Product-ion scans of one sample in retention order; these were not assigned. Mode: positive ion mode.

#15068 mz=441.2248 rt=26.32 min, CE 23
441.224; 10000 | 202.077; 1606 | 232.793; 298 | 285.224; 294 | 54.076; 282 | 426.211; 271 | 438.036; 270

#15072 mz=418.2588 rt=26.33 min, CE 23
202.078; 10000 | 233.978; 1514 | 60.903; 1489 | 202.068; 1433 | 108.082; 1393 | 365.441; 1334 | 272.879; 1274 | 295.171; 1166

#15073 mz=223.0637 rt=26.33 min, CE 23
223.064; 10000 | 202.078; 3364 | 154.087; 909 | 212.813; 828 | 141.862; 788 | 70.903; 761

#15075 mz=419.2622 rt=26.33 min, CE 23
202.078; 10000 | 270.288; 1743 | 52.938; 1589 | 67.042; 1566 | 61.015; 1487 | 88.061; 1456

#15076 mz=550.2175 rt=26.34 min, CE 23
202.078; 10000 | 203.081; 4651 | 81.043; 2605 | 139.847; 2522 | 422.957; 2291 | 172.047; 1957 | 63.013; 1914

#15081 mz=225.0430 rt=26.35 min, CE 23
202.078; 10000 | 225.043; 7138 | 154.996; 2081 | 58.004; 2036

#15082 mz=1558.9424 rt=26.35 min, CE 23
202.078; 10000 | 1201.443; 3743 | 195.839; 3376 | 226.387; 3342 | 151.063; 3081 | 387.511; 3003 | 626.734; 3003 | 198.195; 2915 | 620.052; 2898

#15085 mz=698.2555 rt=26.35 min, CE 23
202.078; 10000 | 369.122; 8457 | 295.104; 8154 | 239.095; 8081 | 221.084; 7734 | 299.063; 2983 | 257.025; 2852 | 541.838; 2698 | 263.831; 2690 | 239.055; 2688 | 557.149; 2671 | 620.890; 2642 | 81.076; 2588 | 535.699; 2534 | 77.026; 2310

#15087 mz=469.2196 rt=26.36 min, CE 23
469.221; 10000 | 202.078; 7466 | 105.994; 1686 | 406.238; 1682 | 56.024; 1670 | 52.081; 1664 | 161.137; 1562 | 220.004; 1554 | 64.963; 1532 | 265.927; 1520 | 287.341; 1439 | 50.928; 1417

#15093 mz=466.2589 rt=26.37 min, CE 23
202.078; 10000 | 251.323; 2939 | 323.016; 2427 | 136.568; 2394 | 101.644; 2375 | 100.214; 2355 | 191.271; 2350 | 123.012; 2214 | 213.693; 2201 | 87.473; 2177 | 120.450; 2133 | 174.372; 2120 | 65.369; 2080 | 183.276; 1970

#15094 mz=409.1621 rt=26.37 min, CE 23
409.162; 10000 | 202.077; 6841 | 202.089; 1220 | 107.972; 1129 | 85.948; 1111

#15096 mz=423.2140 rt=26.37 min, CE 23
423.214; 10000 | 202.078; 2278 | 254.895; 450 | 305.029; 379 | 151.100; 376 | 186.087; 344

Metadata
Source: Homo sapiens
Instrument: Thermo Orbitrap Exploris 240
Time: 24 hours post infection
Treatment: HCMV infection (TB40/E-GFP)
Strain: HFF-hTERT fibroblasts
Material: cultured fibroblast cells
This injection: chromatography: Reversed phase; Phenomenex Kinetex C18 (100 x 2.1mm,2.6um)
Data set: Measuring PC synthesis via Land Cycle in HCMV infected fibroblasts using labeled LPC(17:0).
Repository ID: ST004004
